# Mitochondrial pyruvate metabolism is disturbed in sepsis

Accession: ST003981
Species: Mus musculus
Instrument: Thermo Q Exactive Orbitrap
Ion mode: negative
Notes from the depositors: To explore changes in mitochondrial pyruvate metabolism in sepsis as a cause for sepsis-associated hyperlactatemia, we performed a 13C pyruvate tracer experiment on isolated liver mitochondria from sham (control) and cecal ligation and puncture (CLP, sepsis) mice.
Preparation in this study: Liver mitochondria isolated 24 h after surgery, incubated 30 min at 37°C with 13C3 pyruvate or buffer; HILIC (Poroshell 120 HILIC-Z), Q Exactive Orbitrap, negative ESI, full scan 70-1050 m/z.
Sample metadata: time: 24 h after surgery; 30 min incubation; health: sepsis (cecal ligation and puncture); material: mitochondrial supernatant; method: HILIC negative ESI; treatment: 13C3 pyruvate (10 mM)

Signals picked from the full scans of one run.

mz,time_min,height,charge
411.285,24.26,3.5e5,-
498.362,24.26,3.4e5,-
436.218,24.27,7.3e6,1
271.173,24.27,6.5e5,-
485.359,24.27,3.7e5,-
570.340,24.27,3.7e5,-
297.180,24.28,1.7e6,-
467.312,24.28,1.6e6,-
226.134,24.28,1.2e6,-
509.323,24.28,5.4e5,-
380.076,24.28,4.1e5,-
492.277,24.28,4.0e5,-
513.318,24.28,3.5e5,-
541.349,24.29,1.1e6,1
311.121,24.29,9.3e5,-
450.234,24.29,5.3e5,-
522.391,24.29,3.5e5,-
429.260,24.29,3.3e5,-
128.108,24.30,4.0e6,-
326.068,24.30,1.9e6,-
342.154,24.30,4.8e5,-
456.305,24.30,4.3e5,-
401.264,24.30,3.5e5,-
356.169,24.30,3.3e5,-
469.328,24.31,1.3e6,-
324.120,24.31,1.0e6,-
437.221,24.31,1.0e6,-
553.313,24.31,6.5e5,-
528.328,24.31,3.8e5,-
227.142,24.32,3.4e6,1
262.120,24.32,1.4e6,-
493.327,24.32,6.7e5,-
372.033,24.32,3.6e5,-
171.122,24.33,4.8e6,-
182.155,24.33,2.6e6,1
523.339,24.33,1.4e6,1
652.490,24.33,1.1e6,-
284.102,24.33,7.2e5,-
495.343,24.33,6.6e5,-
580.433,24.33,4.7e5,-
303.199,24.33,3.6e5,-
336.147,24.33,3.5e5,-
436.317,24.33,3.2e5,-
226.138,24.34,6.0e6,-
284.149,24.34,1.8e6,-
497.322,24.34,6.3e5,-
285.189,24.34,3.2e5,-
326.159,24.35,8.6e5,-
455.302,24.36,3.7e6,-
229.151,24.36,6.2e5,-
264.118,24.36,4.6e5,-
75.034,24.36,3.9e5,-
228.151,24.37,5.7e6,1
308.146,24.37,4.7e6,-
322.131,24.37,1.5e6,-
507.344,24.37,1.0e6,-
437.222,24.37,9.7e5,-
724.412,24.37,8.2e5,1
526.358,24.37,6.9e5,-
226.180,24.37,6.3e5,-
453.309,24.37,6.2e5,-
289.139,24.37,4.7e5,-
226.151,24.38,4.6e6,1
226.155,24.38,9.4e5,-
453.312,24.38,8.5e5,-
653.494,24.38,5.3e5,-
170.122,24.38,3.7e5,-
586.236,24.38,3.1e5,-
227.153,24.39,6.5e5,-
628.283,24.39,5.5e5,-
636.495,24.39,3.2e5,-
255.170,24.39,3.2e5,-
126.129,24.40,2.1e6,-
309.150,24.40,9.0e5,-
555.329,24.40,4.2e5,-
484.302,24.40,3.4e5,-
226.608,24.40,3.1e5,-
226.153,24.40,1.4e6,1
406.207,24.40,6.8e5,-
226.156,24.40,6.6e5,-
226.233,24.40,5.6e5,-
453.279,24.40,4.7e5,-
226.130,24.40,4.2e5,-
468.307,24.40,3.8e5,-
207.122,24.40,3.7e5,-
170.115,24.40,3.7e5,-
128.108,24.41,4.1e6,1
102.056,24.41,3.5e5,-
149.045,24.41,3.1e5,-
163.061,24.41,3.1e5,-
285.152,24.41,3.1e5,-
338.159,24.41,3.0e5,-
226.166,24.42,3.3e5,-
358.094,24.42,3.1e5,-
255.142,24.43,3.6e5,-
183.102,24.43,3.2e5,-
258.134,24.44,8.7e6,1
388.196,24.44,5.3e5,-
524.370,24.44,3.9e5,-
101.024,24.45,9.4e6,-
226.162,24.45,4.1e5,-
298.128,24.45,3.3e5,-
512.334,24.46,1.7e6,1
540.365,24.46,4.6e5,-
154.124,24.46,3.3e5,-
241.191,24.47,4.2e5,-
538.349,24.47,3.8e5,-
316.175,24.47,3.1e5,-
427.280,24.49,3.6e5,-
200.129,24.50,3.7e6,1
301.175,24.50,6.1e5,-
118.927,24.50,3.2e5,-
539.333,24.51,1.3e6,1
286.265,24.51,3.7e5,-
536.370,24.51,3.6e5,-
285.181,24.52,1.3e6,-
323.196,24.52,3.4e5,-
267.170,24.53,4.7e5,-
299.196,24.54,3.9e5,-
481.328,24.56,5.1e5,-
575.390,24.56,3.1e5,-
525.354,24.57,2.1e6,-
239.148,24.57,3.2e5,-
345.201,24.58,4.0e5,-
283.201,24.59,4.8e5,-
243.123,24.59,4.1e5,-
265.131,24.60,3.6e5,-
574.386,24.61,8.2e5,-
327.191,24.61,7.4e5,-
312.126,24.62,1.3e6,-
259.173,24.62,3.7e5,-
510.363,24.63,3.8e5,-
278.139,24.63,3.3e5,-
301.248,24.65,7.1e5,-
142.124,24.66,4.7e6,1
566.454,24.66,2.2e6,1
167.071,24.66,7.1e5,-
258.170,24.67,2.4e6,-
511.339,24.68,2.9e6,-
251.176,24.68,6.4e5,-
370.258,24.68,5.3e5,-
359.225,24.68,3.8e5,-
310.165,24.69,3.4e6,-
385.269,24.69,7.4e5,-
338.268,24.69,6.5e5,-
152.072,24.69,3.6e5,-
240.123,24.70,4.3e6,1
328.175,24.70,1.1e6,-
234.113,24.70,5.7e5,-
208.098,24.70,3.7e5,-
340.303,24.71,9.2e5,-
225.132,24.71,4.7e5,-
184.134,24.72,3.4e6,-
197.118,24.72,1.9e6,-
292.154,24.72,1.0e6,-
243.179,24.72,1.0e6,-
512.342,24.72,8.3e5,-
330.190,24.72,7.0e5,-
322.159,24.72,3.6e5,-
261.196,24.73,3.7e5,-
454.280,24.73,3.5e5,-
225.160,24.74,5.9e5,-
250.108,24.74,3.7e5,-
345.209,24.75,1.0e6,-
357.310,24.75,3.5e5,-
226.140,24.76,4.9e5,-
191.108,24.76,4.7e5,-
341.279,24.76,3.5e5,-
228.131,24.77,1.5e6,-
285.254,24.77,6.3e5,-
306.181,24.77,5.8e5,-
140.144,24.77,3.4e5,-
344.206,24.78,5.5e6,-
320.162,24.78,1.2e6,-
185.137,24.78,3.7e5,-
267.142,24.78,3.0e5,-
242.175,24.79,7.1e6,-
370.185,24.79,1.5e6,1
283.238,24.79,1.3e6,-
267.207,24.79,7.6e5,-
311.168,24.79,6.2e5,-
456.296,24.79,4.9e5,-
340.284,24.79,3.6e5,-
230.147,24.80,2.9e6,-
343.258,24.81,3.7e6,-
267.178,24.81,1.4e6,-
166.124,24.81,5.5e5,-
213.149,24.82,9.0e5,-
345.274,24.82,5.9e5,-
289.164,24.83,8.8e5,-
344.261,24.83,7.2e5,-
241.144,24.83,3.4e5,-
172.134,24.84,4.3e5,-
135.045,24.84,3.4e5,-
386.217,24.84,3.3e5,-
271.154,24.84,3.3e5,-
266.139,24.85,2.0e6,-
324.143,24.85,9.4e5,-
157.100,24.85,3.5e5,-
348.156,24.85,3.3e5,-
